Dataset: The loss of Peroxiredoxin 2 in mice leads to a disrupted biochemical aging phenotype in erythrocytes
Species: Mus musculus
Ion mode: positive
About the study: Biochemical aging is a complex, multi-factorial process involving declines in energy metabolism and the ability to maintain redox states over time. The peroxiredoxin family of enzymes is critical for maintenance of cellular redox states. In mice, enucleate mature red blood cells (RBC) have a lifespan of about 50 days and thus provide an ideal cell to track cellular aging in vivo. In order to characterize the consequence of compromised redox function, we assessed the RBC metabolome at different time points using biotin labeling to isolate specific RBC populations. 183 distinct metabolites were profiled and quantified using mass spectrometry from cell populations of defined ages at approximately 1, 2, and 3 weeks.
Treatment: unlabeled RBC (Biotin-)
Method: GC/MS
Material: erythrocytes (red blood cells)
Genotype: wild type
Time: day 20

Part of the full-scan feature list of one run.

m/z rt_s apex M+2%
57.1 884 4.9e6 6
107.1 884 4.7e6 -
55.1 884 4.6e6 -
145.1 884 4.6e6 -
69.1 884 4.5e6 -
353.4 884 4.5e6 7
81.1 884 4.0e6 -
71.1 884 3.9e6 -
105.1 884 3.6e6 -
109.1 884 3.5e6 -
133.1 884 3.4e6 -
93.1 884 3.2e6 -
147.1 884 3.2e6 -
120.1 884 3.0e6 -
159.2 884 2.9e6 -
91.1 884 2.8e6 -
247.3 884 2.6e6 6
161.2 884 2.6e6 -
143.1 884 2.5e6 -
328.5 884 2.5e6 -
67.1 884 2.4e6 -
255.3 884 2.4e6 10
79.1 884 2.4e6 -
135.2 884 2.4e6 -
213.2 884 2.2e6 -
160.2 884 2.0e6 -
83.1 884 1.8e6 -
117.1 884 1.8e6 -
163.2 884 1.8e6 -
458.4 884 1.7e6 15
123.1 884 1.6e6 -
146.2 884 1.5e6 -
275.3 884 1.4e6 7
149.2 884 1.4e6 -
118.2 884 1.4e6 -
144.1 884 1.4e6 -
132.2 884 1.3e6 -
203.2 884 1.3e6 -
106.2 884 1.3e6 -
175.2 884 1.3e6 -
